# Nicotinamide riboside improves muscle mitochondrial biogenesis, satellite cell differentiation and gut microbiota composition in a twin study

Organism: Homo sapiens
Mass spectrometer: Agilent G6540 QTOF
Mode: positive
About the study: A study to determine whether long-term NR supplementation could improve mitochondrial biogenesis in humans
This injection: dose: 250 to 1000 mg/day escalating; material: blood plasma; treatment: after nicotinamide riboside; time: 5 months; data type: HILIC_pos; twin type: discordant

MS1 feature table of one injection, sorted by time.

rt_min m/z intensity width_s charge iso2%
3.53 227.031 5.8e2 11 - -
3.53 145.097 5.2e2 7 - -
3.53 415.157 4.1e2 6 - -
3.53 111.091 3.9e2 27 - -
3.54 188.826 2.1e3 6 - -
3.54 470.577 1.2e3 6 - -
3.54 468.581 1.0e3 8 - -
3.54 366.374 9.2e2 11 1 -
3.54 260.072 8.0e2 4 - -
3.54 189.058 7.9e2 8 - -
3.54 594.162 7.6e2 5 - -
3.54 239.149 7.2e2 9 - -
3.54 990.101 6.9e2 5 - -
3.54 435.179 6.7e2 5 - -
3.54 282.279 5.8e2 12 - -
3.54 524.371 4.9e2 16 - -
3.54 1010.074 4.8e2 6 - -
3.54 1012.066 4.1e2 9 - -
3.54 548.509 3.8e2 4 - -
3.55 116.891 1.6e3 9 - -
3.55 285.006 1.5e3 4 - -
3.55 408.179 9.3e2 8 - -
3.55 322.714 7.7e2 10 - -
3.55 271.973 7.6e2 4 - -
3.55 394.652 6.9e2 4 - -
3.55 498.211 6.6e2 10 - -
3.55 522.355 6.1e2 5 - -
3.55 542.513 5.5e2 10 - -
3.55 283.176 5.1e2 7 - -
3.55 620.438 4.4e2 2 - -
3.55 466.581 4.3e2 12 - -
3.55 416.614 4.3e2 4 - -
3.56 453.397 8.8e2 35 - -
3.56 520.338 8.5e2 15 1 -
3.56 243.135 8.3e2 5 - -
3.56 364.142 7.1e2 5 - -
3.56 988.098 5.6e2 6 - -
3.56 346.132 5.5e2 13 - -
3.56 195.184 5.5e2 9 - -
3.56 1004.076 5.0e2 3 - -
3.56 996.090 4.2e2 5 - -
3.56 334.309 4.2e2 9 - -
3.57 337.143 1.9e3 10 1 -
3.57 496.340 1.8e3 10 1 -
3.57 244.193 9.3e2 6 - -
3.57 322.962 8.4e2 5 - -
3.57 190.823 7.8e2 17 - -
3.57 675.676 6.1e2 7 - -
3.57 760.581 6.0e2 9 - -
3.57 290.105 5.7e2 6 - -
3.57 320.962 5.5e2 4 - -
3.57 337.327 5.2e2 4 - -
3.57 786.200 5.1e2 5 - -
3.57 219.070 5.0e2 9 - -
3.57 504.205 4.8e2 5 - -
3.57 180.102 4.5e2 6 - -
3.57 275.734 4.5e2 7 - -
3.57 694.371 4.0e2 9 - -
3.57 585.480 4.0e2 4 - -
3.57 101.059 3.8e2 6 - -
3.58 283.008 1.9e3 4 - -
3.58 376.298 1.4e3 10 - -
3.58 227.175 1.0e3 7 - -
3.58 114.065 7.6e2 7 - -
3.58 547.399 7.5e2 7 - -
3.58 992.097 7.5e2 9 - -
3.58 644.494 6.9e2 4 - -
3.58 318.719 6.8e2 12 - -
3.58 758.570 6.7e2 7 1 -
3.58 486.550 6.7e2 4 - -
3.58 203.064 6.6e2 6 - -
3.58 571.464 6.5e2 7 - -
3.58 428.336 6.2e2 8 - -
3.58 782.567 6.0e2 6 - -
3.58 297.242 5.3e2 5 - -
3.58 239.082 4.8e2 7 - -
3.58 483.125 4.8e2 9 - -
3.58 821.706 4.7e2 10 - -
3.58 618.444 4.5e2 15 - -
3.58 815.723 4.2e2 9 - -
3.58 354.342 4.1e2 17 - -
3.59 139.123 1.6e3 9 - -
3.59 320.716 9.6e2 14 - -
3.59 469.393 7.6e2 24 - -
3.59 497.425 7.1e2 12 - -
3.59 544.511 6.7e2 11 - -
3.59 994.101 6.1e2 6 - -
3.59 707.495 5.3e2 4 - -
3.59 213.196 4.6e2 12 - -
3.59 155.117 4.2e2 7 - -
3.59 807.132 4.1e2 6 - -
3.60 199.129 9.5e2 7 - -
3.60 350.113 9.2e2 8 - -
3.60 394.649 7.9e2 6 - -
3.60 381.344 6.4e2 7 - -
3.60 228.085 6.0e2 8 - -
3.60 702.540 5.3e2 10 - -
3.61 396.647 6.2e2 8 - -
3.61 838.640 6.1e2 10 - -
3.61 242.221 5.7e2 5 - -
3.61 305.047 5.5e2 9 - -
3.61 525.136 5.2e2 6 - -
3.61 396.359 4.7e2 13 - -
3.61 422.347 4.6e2 6 - -
3.61 454.373 4.5e2 4 - -
3.61 206.190 4.4e2 10 - -
3.61 506.219 4.4e2 9 - -
3.61 473.230 4.3e2 6 - -
3.61 224.133 4.1e2 12 - -
3.61 676.679 4.0e2 9 - -
3.61 572.455 3.9e2 6 - -
3.62 383.384 2.2e3 7 - -
3.62 122.081 1.2e3 10 - -
3.62 226.159 1.2e3 12 - -
3.62 541.450 6.6e2 9 - -
3.62 425.363 6.5e2 6 - -
3.62 279.030 4.9e2 5 - -
3.62 255.157 4.5e2 6 - -
3.62 251.156 3.9e2 3 - -
3.62 282.144 3.8e2 4 - -
3.63 196.023 1.1e3 9 - -
3.63 557.445 7.2e2 15 - -
3.63 796.784 5.1e2 7 - -
3.63 171.148 4.7e2 7 - -
3.64 246.785 8.3e2 15 - -
3.64 131.162 5.2e2 9 - -
3.64 170.854 5.2e2 22 - -
3.64 708.494 5.1e2 23 - -
3.64 272.231 4.8e2 6 - -
3.64 392.652 4.6e2 10 - -
3.64 309.295 4.4e2 13 - -
3.64 672.526 4.4e2 17 - -
3.64 815.708 3.9e2 12 - -
3.65 288.228 5.6e2 18 - -
3.65 333.301 5.4e2 15 - -
3.65 794.784 4.3e2 9 - -
3.65 125.071 4.0e2 7 - -
3.65 410.348 3.9e2 9 - -
3.66 375.098 8.8e2 10 - -
3.66 103.050 4.5e2 7 - -
3.66 248.780 4.1e2 13 - -
3.67 409.372 7.3e2 10 - -
3.67 710.205 5.3e2 10 - -
3.67 358.092 4.3e2 15 - -
3.67 484.409 4.2e2 11 - -
3.67 81.988 3.8e2 15 - -
3.69 380.337 1.7e3 50 - -
3.69 615.197 1.4e3 4 - -
3.69 244.787 7.1e2 16 - -
3.69 707.489 6.9e2 12 - -
3.69 617.193 5.6e2 5 - -
3.69 319.284 4.8e2 11 - -
3.69 585.474 4.1e2 4 - -
3.69 347.315 4.0e2 17 - -
3.70 273.049 2.0e3 5 - -
3.70 122.054 8.0e2 5 - -
3.70 139.051 7.1e2 10 - -
3.70 114.090 5.7e2 4 - -
3.70 304.741 4.9e2 7 - -
3.70 241.190 4.8e2 6 - -
3.70 344.225 4.1e2 5 - -
3.70 602.473 3.8e2 7 - -
3.71 131.118 2.0e3 5 - -
3.71 193.141 6.0e2 7 - -
3.71 272.235 5.9e2 10 - -
3.71 142.097 5.3e2 9 - -
3.72 243.288 9.3e2 32 - -
3.72 336.311 8.2e2 5 - -
3.72 440.373 4.5e2 5 - -
3.72 289.294 3.9e2 12 - -
3.73 600.468 1.1e3 45 - -
3.73 172.851 5.1e2 8 - -
3.74 234.222 7.1e2 20 - -
3.74 378.330 5.8e2 6 - -
3.74 322.284 5.3e2 17 - -
3.74 256.176 4.2e2 8 - -
3.75 212.143 1.0e3 18 - -
3.75 333.298 6.5e2 13 - -
3.75 195.148 4.4e2 5 - -
3.75 223.217 4.4e2 10 - -
3.76 308.294 1.6e3 42 - -
3.76 242.223 7.8e2 16 - -
3.76 226.180 7.0e2 7 - -
3.76 244.263 5.4e2 7 - -
3.76 665.461 4.7e2 9 - -
3.76 372.276 4.1e2 10 - -
3.76 290.284 4.1e2 6 - -
3.76 170.128 4.0e2 8 - -
3.77 227.172 1.2e3 4 - -
3.77 98.919 5.8e2 12 - -
3.77 202.918 5.5e2 6 - -
3.77 601.470 5.2e2 5 - -
3.77 385.352 4.7e2 6 - -
3.77 181.170 4.2e2 16 - -
3.77 157.170 4.1e2 6 - -
3.77 167.153 4.1e2 7 - -
3.78 408.368 2.4e3 56 - -
3.78 391.342 6.2e2 32 - -
3.78 538.538 4.8e2 18 - -
3.78 356.077 4.1e2 4 - -
